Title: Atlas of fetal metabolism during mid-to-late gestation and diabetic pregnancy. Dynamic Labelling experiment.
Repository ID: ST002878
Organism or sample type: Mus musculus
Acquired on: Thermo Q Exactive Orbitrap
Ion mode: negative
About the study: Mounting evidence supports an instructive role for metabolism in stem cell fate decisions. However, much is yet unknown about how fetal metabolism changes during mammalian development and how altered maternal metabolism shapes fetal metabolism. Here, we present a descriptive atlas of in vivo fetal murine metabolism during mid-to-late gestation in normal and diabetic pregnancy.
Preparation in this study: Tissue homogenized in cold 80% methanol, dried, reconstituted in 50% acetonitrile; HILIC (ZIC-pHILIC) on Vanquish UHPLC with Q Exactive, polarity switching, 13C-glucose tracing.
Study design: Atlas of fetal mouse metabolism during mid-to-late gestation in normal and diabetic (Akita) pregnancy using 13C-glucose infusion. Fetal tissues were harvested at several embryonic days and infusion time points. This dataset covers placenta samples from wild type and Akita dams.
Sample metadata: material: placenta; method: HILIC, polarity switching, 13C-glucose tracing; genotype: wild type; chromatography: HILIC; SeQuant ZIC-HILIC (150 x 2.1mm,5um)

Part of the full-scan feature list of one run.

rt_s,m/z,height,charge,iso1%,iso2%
385,382.8507,2.0e5,-,-,-
385,439.8219,1.8e5,-,-,-
385,499.7857,1.8e5,-,-,-
385,363.8718,1.2e5,-,-,-
385,190.0342,1.1e5,-,-,-
385,114.0291,7.8e4,-,-,-
385,118.9621,6.9e4,-,-,-
389,176.0424,2.1e5,-,-,-
389,110.0708,1.9e5,-,-,-
389,137.0340,1.7e5,-,-,-
389,187.0902,1.3e5,-,-,-
389,136.0500,9.6e4,-,-,-
389,155.0575,7.9e4,-,-,-
389,140.9380,6.6e4,-,-,-
389,152.0007,5.0e4,-,-,-
392,175.0295,1.7e5,-,-,-
392,200.9404,1.3e5,-,-,-
392,416.7616,1.2e5,-,-,-
392,385.8950,1.2e5,-,-,-
392,320.8420,1.1e5,-,-,-
392,236.8724,1.0e5,-,-,-
392,219.0261,1.0e5,-,-,-
392,498.7071,9.3e4,-,-,-
392,568.6490,9.3e4,-,-,-
392,439.7379,9.2e4,-,-,-
392,398.7898,9.0e4,-,-,-
392,222.0192,8.9e4,-,-,-
392,313.9548,8.9e4,-,-,-
392,378.7672,7.2e4,-,-,-
392,317.8212,6.8e4,-,-,-
392,116.9619,5.9e4,-,-,-
392,536.7273,5.5e4,-,-,-
392,480.7352,4.6e4,-,-,-
392,570.6472,4.0e4,-,-,-
392,134.9685,3.4e4,-,-,-
395,496.7091,2.1e5,-,-,-
395,360.7955,2.0e5,-,-,-
395,436.7716,1.9e5,-,-,-
395,474.7271,1.9e5,-,-,-
395,514.6808,1.7e5,-,-,-
395,112.9864,1.6e5,-,-,-
395,341.8185,1.2e5,-,-,-
395,359.7909,1.1e5,-,-,-
395,438.7697,8.1e4,-,-,-
395,392.7821,8.1e4,-,-,-
395,161.9558,7.2e4,-,-,-
395,172.9843,6.7e4,-,-,-
395,270.8474,6.7e4,-,-,-
395,650.5945,5.9e4,-,-,-
395,182.9088,5.7e4,-,-,-
395,614.6371,5.3e4,-,-,-
395,458.7535,5.2e4,-,-,-
395,105.0442,4.9e4,-,-,-
395,434.7336,4.9e4,-,-,-
395,495.7043,4.7e4,-,-,-
395,396.1128,4.7e4,-,-,-
395,263.8708,4.4e4,-,-,-
395,634.6208,4.4e4,-,-,-
395,441.7359,3.8e4,-,-,-
395,266.0095,3.8e4,-,-,-
395,479.7300,3.6e4,-,-,-
398,210.9999,2.1e5,-,-,-
398,119.0000,2.0e5,-,-,-
398,515.8869,2.0e5,-,-,-
398,597.8328,1.8e5,-,-,-
398,260.8784,1.8e5,-,-,-
398,210.8805,1.6e5,-,-,-
398,238.8633,1.5e5,-,-,-
398,74.9663,1.4e5,-,-,-
398,342.8237,1.3e5,-,-,-
398,219.8808,1.1e5,-,-,-
398,194.9064,1.0e5,-,-,-
398,612.6387,9.3e4,-,-,-
398,218.9125,9.3e4,-,-,-
398,401.7820,8.2e4,-,-,-
398,256.8687,7.6e4,-,-,-
398,509.0236,7.4e4,-,-,-
398,300.8581,7.1e4,-,-,-
398,552.6752,5.8e4,-,-,-
398,310.8368,5.2e4,-,-,-
398,125.9583,5.1e4,-,-,-
398,150.9454,5.1e4,-,-,-
398,574.6830,4.7e4,-,-,-
398,303.9651,4.6e4,-,-,-
398,80.0102,4.1e4,-,-,-
401,346.0720,2.0e5,-,-,-
401,403.5534,1.8e5,-,-,-
401,98.9470,1.5e5,-,-,-
401,476.7251,8.3e4,-,-,-
401,179.9280,6.9e4,-,-,-
401,91.0285,6.6e4,-,-,-
401,287.8508,6.0e4,-,-,-
401,423.7644,5.6e4,-,-,-
401,116.9537,5.5e4,-,-,-
401,73.5671,5.4e4,-,-,-
401,353.0576,4.9e4,-,-,-
401,596.6650,4.5e4,-,-,-
401,195.9404,3.7e4,-,-,-
401,238.1070,3.2e4,-,-,-
401,151.0384,2.9e4,-,-,-
405,218.0656,2.0e5,-,-,-
405,97.9823,1.9e5,-,-,-
405,360.9209,1.8e5,-,-,-
405,245.0168,1.5e5,-,-,-
405,145.0541,1.4e5,-,-,-
405,165.9895,1.3e5,-,-,-
405,362.8791,1.3e5,-,-,-
405,282.9728,1.1e5,-,-,-
405,378.8919,1.0e5,-,-,-
405,153.0265,9.4e4,-,-,-
405,442.8657,9.4e4,-,-,-
405,290.9391,8.9e4,-,-,-
405,296.8223,8.7e4,-,-,-
405,274.1764,7.7e4,-,-,-
405,232.0092,7.4e4,-,-,-
405,305.9178,6.7e4,-,-,-
405,254.6967,6.0e4,-,-,-
405,96.9875,5.0e4,-,-,-
405,145.0498,4.9e4,-,-,-
405,230.0061,4.1e4,-,-,-
405,231.0198,3.8e4,-,-,-
405,155.9173,3.8e4,-,-,-
408,165.0177,2.1e5,-,-,-
408,239.0758,2.1e5,-,-,-
408,217.0816,1.8e5,-,-,-
408,377.9382,1.6e5,-,-,-
408,146.0573,1.3e5,-,-,-
408,793.9763,1.2e5,-,-,-
408,119.0333,1.2e5,-,-,-
408,73.5677,1.2e5,-,-,-
408,420.8843,1.1e5,-,-,-
408,101.0705,1.1e5,-,-,-
408,149.0438,9.8e4,-,-,-
408,149.0736,9.4e4,-,-,-
408,738.0101,8.9e4,-,-,-
408,107.0235,7.3e4,-,-,-
408,203.9069,6.4e4,-,-,-
408,460.8379,5.4e4,-,-,-
408,310.7923,4.7e4,-,-,-
408,123.0548,4.0e4,-,-,-
408,405.8734,3.8e4,-,-,-
411,90.0455,2.1e5,-,-,-
411,163.9772,1.2e5,-,-,-
411,301.8896,1.1e5,-,-,-
411,383.8349,1.1e5,-,-,-
411,245.9232,7.1e4,-,-,-
411,207.9675,7.0e4,-,-,-
411,128.9579,6.2e4,-,-,-
411,316.1327,4.0e4,-,-,-
411,96.0075,3.4e4,-,-,-
414,344.0301,2.2e5,-,-,-
414,310.1130,1.2e5,-,-,-
414,294.0945,9.5e4,-,-,-
414,320.8211,7.4e4,-,-,-
414,144.0651,7.4e4,-,-,-
414,110.0067,6.8e4,-,-,-
414,170.9686,5.2e4,-,-,-
417,215.0312,1.3e5,-,-,-
417,217.1180,5.8e4,-,-,-
417,221.0515,5.3e4,-,-,-
417,217.0282,4.5e4,-,-,-
417,216.0347,4.3e4,-,-,-
417,100.9631,4.2e4,-,-,-
420,471.1027,1.7e5,-,-,-
420,150.0576,1.6e5,-,-,-
420,459.8244,1.4e5,-,-,-
420,147.0414,1.3e5,-,-,-
420,368.0248,1.1e5,-,-,-
420,267.9622,6.5e4,-,-,-
420,115.0295,4.3e4,-,-,-
423,146.0379,1.7e5,-,-,-
423,331.1438,1.4e5,-,-,-
423,390.9809,1.2e5,-,-,-
423,290.9067,1.1e5,-,-,-
423,328.8621,1.0e5,-,-,-
423,355.0315,7.3e4,-,-,-
423,328.1336,6.9e4,-,-,-
423,168.9892,4.0e4,-,-,-
423,384.8284,3.9e4,-,-,-
426,234.9765,2.0e5,-,-,-
426,321.1287,1.9e5,-,-,-
426,186.0269,1.9e5,-,-,-
426,260.0221,1.7e5,-,-,-
426,270.9615,1.6e5,-,-,-
426,247.0921,1.5e5,-,-,-
426,308.9172,1.1e5,-,-,-
426,405.8843,1.0e5,-,-,-
426,222.9764,9.1e4,-,-,-
426,365.1335,8.8e4,-,-,-
426,252.9508,7.8e4,-,-,-
426,346.8726,7.4e4,-,-,-
426,296.0365,6.8e4,-,-,-
426,304.1136,6.7e4,-,-,-
426,298.1128,6.7e4,-,-,-
426,88.0360,6.5e4,-,-,-
426,456.0060,5.9e4,-,-,-
426,102.9423,5.7e4,-,-,-
426,174.9762,5.7e4,-,-,-
426,230.9428,5.5e4,-,-,-
426,102.0262,5.3e4,-,-,-
